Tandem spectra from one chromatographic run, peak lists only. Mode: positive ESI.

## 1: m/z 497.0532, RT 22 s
98.9751 4
154.9418 7
158.9967 4
170.9963 9
172.9529 16
189.0070 8
196.9523 29
214.9633 84
219.0175 6
226.9639 14
232.9741 9
237.0281 5
244.9734 20
256.9743 10
274.9758 13
316.9895 100
334.9966 72
497.0485 4

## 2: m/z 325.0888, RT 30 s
85.0283 3
128.9953 3
167.1051 18
192.0772 4
193.0799 4
248.7512 3
253.1002 3
289.1182 13
325.0892 100

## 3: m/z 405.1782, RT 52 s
84.9596 2
199.0638 54
203.0686 2
217.0749 85
227.0593 21
235.0852 10
245.0696 100
263.0799 15
323.1533 4
341.1633 9
359.1740 7

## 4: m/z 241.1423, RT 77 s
80.0537 3
83.0493 4
94.9834 4
99.0440 7
109.0646 5
111.0807 4
125.0596 5
165.0901 10
181.0855 10
183.1018 5
223.0944 12
223.1324 5
241.1413 100

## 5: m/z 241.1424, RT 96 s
95.0488 8
99.0441 11
109.0647 5
121.0994 5
123.0805 6
163.0748 6
164.1643 4
177.0913 6
181.0869 8
195.1024 5
209.0783 5
223.0954 18
223.1305 7
224.9070 5
241.1410 100

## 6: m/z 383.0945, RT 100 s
102.1180 6
383.0947 100

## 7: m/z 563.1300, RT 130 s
98.9753 17
158.9965 34
161.0125 17
170.9964 16
177.0072 26
185.0117 18
201.0071 18
219.0179 45
237.0284 37
259.0482 16
295.0506 19
301.0600 18
313.0599 32
403.0909 48
427.0904 30
445.1022 16
517.1231 100
535.1326 16

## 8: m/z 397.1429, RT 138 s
145.0986 5
205.0465 13
234.0865 17
235.0942 19
287.8899 6
298.1272 5
379.1746 7
397.1460 100

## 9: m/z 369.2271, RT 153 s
167.0675 1
225.1466 1
351.1781 2
351.2154 10
369.2260 100

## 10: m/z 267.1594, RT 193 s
85.0649 35
97.0648 39
99.0441 43
107.0857 26
109.0648 24
111.0805 27
123.0804 24
135.0804 22
145.1014 21
151.1119 28
163.1119 47
181.1223 100
191.1068 25
209.1172 34
231.1381 25
249.1484 36
249.1851 26
267.1571 91

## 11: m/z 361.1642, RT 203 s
107.0492 13
119.0857 12
121.0647 18
135.0808 16
137.0594 11
151.0758 18
161.0598 22
163.0756 20
167.0704 61
177.0910 15
181.0859 80
189.0912 47
257.1169 20
283.0971 15
285.1124 31
315.1232 17
317.1389 15
361.1624 100

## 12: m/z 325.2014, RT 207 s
93.0699 19
97.0649 21
99.0440 48
107.0856 21
109.0649 24
111.0805 21
119.0853 19
121.1011 18
123.0804 26
125.0596 22
125.0961 21
163.1117 25
205.1223 30
209.1167 44
223.1326 28
289.1797 29
307.1904 37
325.1989 100

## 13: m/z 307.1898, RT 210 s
81.0699 7
93.0699 9
95.0491 7
95.0855 8
97.0649 7
99.0441 14
107.0854 10
109.0648 13
119.0858 7
121.0650 10
123.0804 10
135.0804 12
137.0960 9
149.0962 11
161.0961 10
163.1114 8
289.1797 14
307.1885 100

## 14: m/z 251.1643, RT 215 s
81.0699 15
85.0648 21
93.0699 21
95.0856 18
97.0648 17
99.0440 47
105.0699 24
107.0856 26
109.0648 21
119.0854 17
123.0803 22
133.1013 15
135.0803 24
145.1015 17
147.1166 19
175.1118 34
233.1535 27
251.1626 100

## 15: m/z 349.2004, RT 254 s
93.0698 9
95.0491 7
95.0856 10
97.0648 7
99.0442 22
107.0855 12
109.0648 21
119.0853 8
121.1013 7
123.0803 8
125.0598 7
135.0803 10
145.1014 10
149.0956 9
161.0967 8
165.0912 11
331.1900 10
349.1988 100

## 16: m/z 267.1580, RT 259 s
81.0701 27
93.0699 26
95.0856 28
99.0440 43
107.0855 37
109.0649 32
119.0856 29
121.1011 37
123.0806 29
149.0962 28
163.1120 31
189.1273 30
191.1071 35
205.1224 27
209.1172 72
231.1381 53
249.1489 53
267.1571 100

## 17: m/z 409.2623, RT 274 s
83.0493 20
93.0699 26
95.0490 19
95.0856 29
97.0649 19
99.0443 28
107.0856 30
109.0649 21
109.1013 24
119.0856 22
123.0805 32
125.0960 41
127.1117 22
135.0804 20
137.0959 22
153.0910 18
161.0963 19
409.2562 100

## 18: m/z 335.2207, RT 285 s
81.0700 7
85.0648 8
93.0699 9
95.0854 9
107.0855 8
109.0649 7
121.1013 6
123.0804 10
125.0960 11
133.1012 6
149.0960 7
151.1118 13
159.1170 7
189.1271 6
207.1373 8
299.2007 7
317.2108 14
335.2193 100

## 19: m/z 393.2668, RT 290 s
93.0698 9
99.0440 16
107.0856 13
109.0647 12
111.0806 6
121.1012 7
123.0801 13
125.0961 13
127.1119 9
145.1009 6
147.1169 6
149.0966 6
163.1119 10
187.1114 7
205.1221 26
223.1335 12
375.2546 10
393.2617 100

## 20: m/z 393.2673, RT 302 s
81.0701 18
93.0699 33
95.0856 24
99.0440 46
107.0854 27
109.0650 23
109.1014 20
121.1012 25
123.0807 25
125.0961 34
127.1118 19
137.0960 18
147.1169 20
149.0960 21
163.1116 28
205.1230 41
223.1328 24
393.2629 100

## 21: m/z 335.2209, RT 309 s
81.0702 9
85.0648 12
93.0699 13
95.0854 15
105.0699 10
107.0856 13
109.0648 12
119.0858 11
123.0805 17
125.0961 32
133.1011 9
149.0961 8
151.1118 14
159.1168 11
207.1376 10
299.1998 10
317.2118 16
335.2193 100

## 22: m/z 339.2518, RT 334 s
79.0544 20
81.0701 24
93.0699 33
95.0857 45
97.1010 19
99.0803 21
107.0855 29
109.1012 34
119.0854 21
125.0961 22
133.1011 19
151.1119 27
163.1116 25
275.2012 30
277.2160 24
293.2115 54
321.2426 25
339.2505 100

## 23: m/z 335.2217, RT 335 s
81.0699 9
93.0699 12
95.0854 10
99.0804 11
105.0698 8
107.0854 11
109.0645 8
109.1011 11
119.0858 7
121.1004 7
123.0803 10
135.1167 8
145.1009 8
179.1063 7
191.1067 27
193.1217 9
289.1802 11
335.2191 100

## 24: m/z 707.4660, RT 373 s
80.9719 16
93.0811 15
102.0972 16
171.9790 18
184.0734 31
188.1097 15
402.4786 17
496.1181 17
507.2724 29
587.4119 100

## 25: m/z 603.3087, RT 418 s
89.0597 4
142.9383 4
149.8148 4
401.9189 5
415.2811 20
431.2759 10
483.3622 10
603.3073 100

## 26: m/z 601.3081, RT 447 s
87.1080 4
134.1227 5
179.0677 24
186.0922 5
213.0283 9
229.1171 5
259.0350 28
315.0966 32
443.1821 7
447.4994 5
499.2443 18
527.2373 11
545.2512 10
601.3083 100

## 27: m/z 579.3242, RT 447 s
101.0236 4
109.0283 4
145.0051 9
152.9948 17
162.9791 20
180.9897 81
191.0097 6
207.0054 9
216.9899 11
219.0048 18
235.0005 60
237.0533 7
244.9846 19
262.9952 100
319.0589 15
375.1209 6
393.1327 8
449.1940 12

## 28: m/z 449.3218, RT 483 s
97.1010 6
99.0444 13
109.1008 7
133.1012 9
157.1011 8
175.1116 13
190.0822 6
245.0875 6
271.8283 6
386.3750 5
387.9559 6
449.3227 100

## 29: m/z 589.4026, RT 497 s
85.9476 2
149.9612 2
169.2146 2
263.1627 15
279.1712 2
286.6999 2
294.7206 2
315.1563 2
333.1672 46
589.4056 100

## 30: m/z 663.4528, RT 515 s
251.0462 2
327.0397 2
327.0781 36
327.1160 2
383.1410 63
439.2032 83
495.2659 100
551.3284 36
607.3911 27
663.4598 8

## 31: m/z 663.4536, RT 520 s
327.0778 19
383.1410 38
439.2036 59
495.2661 100
551.3286 36
607.3906 19
663.4570 5

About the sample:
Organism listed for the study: Homo sapiens
Instrument: Q Exactive
Sample: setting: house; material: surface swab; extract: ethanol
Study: Homechem LCMS data
Repository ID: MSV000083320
